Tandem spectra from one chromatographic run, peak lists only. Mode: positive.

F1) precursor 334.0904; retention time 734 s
mz_array = [105.034,148.958,149.060,150.063,152.068,197.012,201.039,268.895,294.827];
intensity_array = [8,2,100,17,3,3,2,2,3];

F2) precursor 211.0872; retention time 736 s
mz_array = [77.037,95.052,105.033,106.037,125.060,125.987,140.963,142.980,149.059,150.058,170.911,171.058,183.931,185.919,188.927,189.983,192.999,200.103];
intensity_array = [4,5,23,18,4,5,7,6,100,3,5,4,4,3,7,5,4,3];

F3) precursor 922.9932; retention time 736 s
mz_array = [229.923,245.937,247.934,250.913,256.967,266.923,299.928,320.920,321.930,453.945,543.963,545.955,565.961,657.984,677.978,678.984,789.991,791.004];
intensity_array = [16,14,38,14,10,9,9,9,28,9,12,15,34,13,59,17,100,12];

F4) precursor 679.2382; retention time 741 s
mz_array = [276.278,337.068,337.105,338.105,364.729,365.136,366.138,367.118,492.837,505.857,536.794,538.539,543.701,572.000,593.319,625.669,644.081,645.699];
intensity_array = [3,2,34,14,4,100,12,4,2,2,3,3,3,3,3,3,3,3];

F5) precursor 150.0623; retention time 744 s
mz_array = [95.047,105.033,118.053,136.931,144.988,150.060];
intensity_array = [5,100,15,7,22,40];

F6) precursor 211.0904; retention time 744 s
mz_array = [77.039,105.034,113.966,135.082,149.059,150.065,154.951,158.972,161.990,163.945,176.986,179.005,183.028,197.014];
intensity_array = [3,34,3,3,100,11,3,2,2,3,2,2,2,3];

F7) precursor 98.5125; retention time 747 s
mz_array = [86.008,87.004,96.010,96.130,97.012];
intensity_array = [11,74,100,4,11];

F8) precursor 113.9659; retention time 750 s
mz_array = [90.947,91.948,100.947,108.957,113.964];
intensity_array = [100,5,11,43,84];

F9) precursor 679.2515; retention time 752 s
mz_array = [150.855,337.106,338.109,364.773,365.022,365.136,366.143,387.058,418.790,441.810,516.007,535.913,550.984,552.814,599.702,621.083,657.978,667.719];
intensity_array = [4,47,5,5,4,100,21,4,5,5,9,5,4,5,5,6,5,4];

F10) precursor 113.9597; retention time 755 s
mz_array = [90.948,100.942,108.959,113.962];
intensity_array = [100,6,7,51];

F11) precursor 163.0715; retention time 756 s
mz_array = [84.959,105.033,120.975,130.133,139.983,143.963,144.961,155.023,163.075];
intensity_array = [8,57,4,6,11,7,4,5,100];

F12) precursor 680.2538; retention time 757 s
mz_array = [133.104,243.098,249.043,332.014,337.104,337.401,338.108,338.965,365.046,365.136,366.088,366.145,469.266,527.891,568.957,577.749,589.867,615.825];
intensity_array = [4,7,5,4,45,5,9,5,8,100,5,20,4,4,5,4,5,4];

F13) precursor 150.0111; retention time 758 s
mz_array = [78.996,95.048,105.034,106.035,108.984,122.017,131.975,142.951];
intensity_array = [12,17,100,18,11,10,9,9];

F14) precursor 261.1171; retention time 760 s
mz_array = [105.035,106.038,122.073,142.969,143.105,149.092,210.023,239.941,245.113,257.022];
intensity_array = [75,81,84,59,100,62,87,69,69,53];

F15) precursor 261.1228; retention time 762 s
mz_array = [105.033,174.874,185.915,190.984,198.954,199.929,219.936,223.050,237.032];
intensity_array = [59,96,70,96,100,78,78,78,67];

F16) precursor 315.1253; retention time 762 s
mz_array = [105.033,149.024,149.060,150.064];
intensity_array = [10,2,100,11];

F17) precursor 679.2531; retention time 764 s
mz_array = [145.028,163.076,253.008,261.108,337.107,338.106,358.822,365.136,365.929,366.055,366.102,366.137,409.235,467.711,502.185,542.673,650.442,665.888];
intensity_array = [4,6,5,6,26,7,4,100,5,4,6,34,5,4,5,4,5,4];

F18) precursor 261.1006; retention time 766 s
mz_array = [157.990,173.135,187.939,219.122,219.900,249.052,258.965];
intensity_array = [54,46,42,37,50,79,100];

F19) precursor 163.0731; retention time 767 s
mz_array = [98.988,105.033,106.035,106.962,126.044,163.075];
intensity_array = [13,100,10,6,9,86];

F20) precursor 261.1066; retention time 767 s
mz_array = [91.055,95.038,201.061,209.153,220.933,234.843,243.088,261.110];
intensity_array = [6,5,12,6,8,11,8,100];

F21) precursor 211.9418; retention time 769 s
mz_array = [105.035,138.962,144.992,149.059,150.060,164.979,169.016,183.137,196.140,197.072,199.061,208.059];
intensity_array = [43,3,3,100,14,5,4,6,3,5,4,4];

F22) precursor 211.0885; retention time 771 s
mz_array = [84.962,105.034,106.037,149.060,150.063,164.975,170.915,176.978,178.974,184.958,193.931,195.135,195.967,201.931,204.986];
intensity_array = [4,35,4,100,9,3,4,13,5,5,4,4,5,4,4];

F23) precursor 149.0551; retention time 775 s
mz_array = [105.033,106.039,120.990,127.033,128.951];
intensity_array = [100,9,8,15,11];

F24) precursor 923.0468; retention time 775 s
mz_array = [212.917,229.922,247.932,250.909,299.923,431.944,433.930,453.948,454.939,545.961,565.964,566.945,657.968,677.974,678.979,679.960,789.989,790.984];
intensity_array = [10,10,48,10,9,10,10,20,9,13,27,16,10,50,11,10,100,10];

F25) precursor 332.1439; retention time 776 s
mz_array = [105.032,106.032,149.059,150.063,151.099,234.086,288.857,288.910,315.122];
intensity_array = [11,3,100,19,2,3,2,2,2];

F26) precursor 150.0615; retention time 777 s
mz_array = [105.034,105.068,106.037,110.010,132.006,132.998,140.955,144.993,146.029,150.064];
intensity_array = [97,7,17,12,21,9,8,10,6,100];

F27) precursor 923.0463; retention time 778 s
mz_array = [245.940,247.934,248.915,250.914,319.936,321.933,453.949,454.930,543.962,545.957,565.959,566.944,655.976,677.977,678.993,789.990,790.998,808.003];
intensity_array = [19,58,11,13,20,20,13,11,10,20,43,13,10,73,21,100,13,11];

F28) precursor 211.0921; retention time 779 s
mz_array = [85.100,105.035,106.034,107.086,120.984,125.093,128.989,149.060,150.062,165.129,167.007,179.000,181.926,191.945];
intensity_array = [3,31,3,3,5,4,4,100,15,4,4,3,4,3];

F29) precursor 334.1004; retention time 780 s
mz_array = [105.033,149.060,150.063,151.071,233.078,268.887,309.960];
intensity_array = [2,100,18,4,3,3,2];

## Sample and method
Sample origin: Homo sapiens
Acquired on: maXis
Study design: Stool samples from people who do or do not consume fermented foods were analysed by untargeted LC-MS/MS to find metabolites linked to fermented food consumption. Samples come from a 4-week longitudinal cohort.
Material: feces
Project: Danone fermentation study
